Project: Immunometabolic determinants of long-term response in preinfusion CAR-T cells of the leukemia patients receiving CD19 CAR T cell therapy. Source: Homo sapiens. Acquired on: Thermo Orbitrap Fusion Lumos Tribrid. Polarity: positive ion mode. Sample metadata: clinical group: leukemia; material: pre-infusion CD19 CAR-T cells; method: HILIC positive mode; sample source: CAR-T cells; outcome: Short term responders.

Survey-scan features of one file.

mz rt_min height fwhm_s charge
380.8581 8.95 3.7e5 13 -
246.1813 8.95 9.3e4 4 -
324.9283 8.96 6.6e5 13 1
346.0411 8.96 5.2e5 5 1
293.9075 8.96 3.5e5 18 -
249.1082 8.96 2.6e5 5 -
306.0756 8.96 1.1e5 5 -
227.1140 8.96 8.7e4 5 -
357.9341 8.96 8.3e4 14 -
115.0865 8.97 6.9e5 18 -
180.0881 8.98 1.5e5 4 -
346.9101 8.98 1.3e5 10 -
464.8612 8.98 8.2e4 11 -
152.0567 8.99 7.4e5 6 1
275.9347 8.99 2.5e5 16 -
546.0452 9.00 1.6e5 4 -
568.0269 9.00 1.2e5 4 -
354.8670 9.00 8.4e4 11 -
262.9070 9.01 3.6e5 11 -
90.0913 9.01 3.0e5 15 -
408.0294 9.01 1.1e5 4 -
506.0059 9.01 1.0e5 4 -
396.0552 9.01 1.0e5 4 -
283.0191 9.02 1.5e5 4 -
243.0266 9.02 1.4e5 4 -
452.8438 9.02 9.8e4 13 -
431.0727 9.02 8.5e4 4 -
501.0591 9.04 4.4e5 10 1
344.1188 9.04 1.4e5 7 -
523.0406 9.04 1.2e5 3 -
336.1405 9.04 8.6e4 3 -
403.0824 9.05 7.4e5 9 -
513.0150 9.05 2.7e5 8 -
465.1035 9.05 2.1e5 8 -
563.0802 9.05 1.8e5 6 -
205.0818 9.05 1.6e5 4 -
201.9998 9.05 1.2e5 10 -
593.0195 9.05 9.5e4 8 -
247.0939 9.06 8.9e5 6 1
261.0302 9.06 1.8e5 7 -
664.1163 9.06 1.6e5 5 1
113.0457 9.06 1.0e5 4 -
263.0583 9.06 8.3e4 6 -
492.1559 9.07 3.2e5 5 -
479.0649 9.07 1.3e5 7 -
515.0106 9.07 1.1e5 7 -
734.2556 9.07 1.1e5 4 -
330.1398 9.08 9.2e5 4 1
341.1079 9.08 8.3e5 4 1
305.0846 9.08 8.2e5 5 1
335.0951 9.08 7.9e5 7 1
300.1292 9.08 5.8e5 4 1
404.1763 9.08 5.6e5 5 1
210.9931 9.08 4.9e5 42 -
174.0761 9.08 4.0e5 5 -
229.0039 9.08 3.3e5 41 -
73.0284 9.08 2.8e5 4 -
265.0919 9.08 2.8e5 4 -
122.0812 9.08 2.7e5 16 -
761.1928 9.08 2.6e5 5 1
328.1239 9.08 2.5e5 4 -
87.0440 9.08 2.4e5 8 -
161.0444 9.08 2.3e5 4 -
390.1607 9.08 2.1e5 4 -
295.1025 9.08 2.1e5 4 -
214.0921 9.08 1.6e5 3 -
773.1491 9.08 1.6e5 4 -
333.0794 9.08 1.6e5 6 -
186.9932 9.08 1.5e5 21 -
143.0339 9.08 1.5e5 5 -
495.0423 9.08 1.4e5 8 -
506.1715 9.08 1.4e5 4 -
755.1762 9.08 1.3e5 5 -
282.1184 9.08 1.3e5 5 -
468.0567 9.08 1.3e5 4 -
95.2742 9.08 1.2e5 5 -
775.1449 9.08 9.6e4 2 -
95.2761 9.08 9.1e4 6 -
763.1568 9.08 9.0e4 4 -
228.0198 9.09 6.0e5 43 -
582.0609 9.09 3.5e5 5 -
167.0896 9.09 2.8e5 196 -
276.1191 9.09 2.6e5 5 -
103.0389 9.09 1.8e5 5 -
156.0420 9.09 1.7e5 9 -
417.1716 9.09 1.0e5 4 -
365.1265 9.09 1.0e5 6 -
99.0440 9.09 9.0e4 9 -
541.0986 9.10 9.3e4 6 -
113.0232 9.10 8.3e4 4 -
226.1803 9.10 8.3e4 49 -
130.0974 9.10 8.5e5 3 -
178.2862 9.10 8.5e4 4 -
584.1404 9.11 1.2e5 5 -
404.0860 9.11 1.2e5 8 -
415.0380 9.11 1.2e5 7 -
176.1160 9.11 1.0e5 7 -
489.1147 9.12 4.6e5 4 1
158.0924 9.12 9.5e4 6 -
522.1193 9.12 8.7e4 5 -
178.2835 9.13 1.7e5 7 -
544.1016 9.13 1.1e5 5 -
335.0738 9.14 5.2e5 4 1
127.0978 9.14 4.3e5 7 -
380.0606 9.14 1.2e5 4 -
197.1010 9.14 1.2e5 8 -
112.0869 9.14 1.0e5 8 -
253.0205 9.14 8.6e4 22 -
204.0866 9.15 3.7e5 4 -
174.0873 9.15 1.7e5 8 -
146.0925 9.15 1.6e5 7 -
405.0097 9.15 1.6e5 4 -
357.0559 9.15 1.2e5 3 -
749.1071 9.15 9.8e4 3 -
87.0917 9.16 4.9e5 32 -
630.0705 9.16 4.2e5 4 1
138.0549 9.16 4.0e5 4 -
186.0762 9.16 2.8e5 4 -
426.9916 9.16 2.7e5 4 -
283.0456 9.16 1.3e5 12 -
652.0525 9.16 1.2e5 4 -
248.1606 9.16 1.0e5 6 -
147.1129 9.17 7.2e5 7 1
144.0656 9.17 1.4e5 5 -
124.0523 9.18 6.5e5 25 -
96.0443 9.18 4.5e5 39 -
130.0863 9.18 3.6e5 6 -
482.1980 9.18 2.3e5 4 1
84.0807 9.18 1.9e5 7 -
112.0505 9.19 7.8e5 4 -
346.0411 9.19 5.4e5 4 -
110.0712 9.19 1.6e5 39 -
469.0493 9.19 9.0e4 4 -
164.0083 9.20 5.0e5 20 -
223.0827 9.20 1.4e5 4 -
414.8843 9.20 9.8e4 10 -
365.0492 9.20 8.6e4 4 -
319.0725 9.20 8.6e4 7 -
127.0866 9.20 3.5e5 130 -
324.0066 9.20 1.8e5 13 -
142.0349 9.20 9.9e4 16 -
83.0603 9.21 5.1e5 18 -
615.1542 9.21 1.8e5 4 -
116.0706 9.22 2.0e5 25 -
361.0790 9.22 1.3e5 3 -
133.0971 9.22 1.3e5 8 -
242.6421 9.22 1.2e5 4 -
259.9572 9.22 9.2e4 13 -
322.0705 9.23 4.9e5 3 1
111.0552 9.23 3.0e5 77 -
339.0969 9.23 1.4e5 3 -
344.0589 9.23 1.3e5 5 -
350.8577 9.23 1.2e5 34 -
422.9054 9.23 8.6e4 7 -
401.9183 9.23 8.5e4 11 -
430.8619 9.24 1.5e5 11 -
380.8581 9.24 1.4e5 8 -
305.0276 9.24 9.2e4 10 -
428.0367 9.25 6.6e5 21 1
123.0553 9.25 5.8e5 26 -
283.9672 9.25 1.3e5 11 -
452.8438 9.25 8.7e4 7 -
280.9643 9.26 2.6e5 19 -
302.9464 9.26 2.6e5 21 -
345.9884 9.26 2.2e5 14 -
324.9282 9.27 3.2e5 10 -
185.9904 9.27 1.4e5 11 -
222.0013 9.27 1.0e5 12 -
391.8842 9.27 9.8e4 10 -
354.8670 9.27 8.7e4 8 -
277.1031 9.27 7.4e5 3 1
156.0768 9.27 5.5e5 38 -
450.0188 9.28 1.4e5 24 -
584.0886 9.30 4.3e5 4 1
589.0440 9.30 3.3e5 4 1
426.9915 9.30 2.9e5 5 -
611.0258 9.30 1.1e5 4 -
422.0362 9.31 1.7e5 7 -
212.0431 9.31 1.1e5 6 -
142.9386 9.33 3.5e5 5 -
262.8880 9.33 1.6e5 4 -
283.9577 9.33 1.4e5 6 -
501.0500 9.33 1.0e5 4 -
164.9205 9.33 9.0e4 8 -
262.8975 9.34 1.2e5 8 -
304.0227 9.34 1.1e5 7 -
356.0758 9.35 2.9e5 3 -
326.0045 9.35 1.2e5 7 -
261.0372 9.35 1.1e5 4 -
152.0473 9.35 7.1e5 190 1
111.0552 9.35 3.0e5 4 -
378.0578 9.35 1.0e5 2 -
262.0507 9.36 8.3e5 21 -
444.0317 9.36 2.2e5 3 -
186.0775 9.36 1.2e5 19 -
137.0709 9.36 1.0e5 43 -
286.0871 9.36 9.5e4 15 -
86.0964 9.38 1.1e5 23 -
83.0603 9.39 4.8e5 12 -
124.9998 9.39 1.2e5 20 -
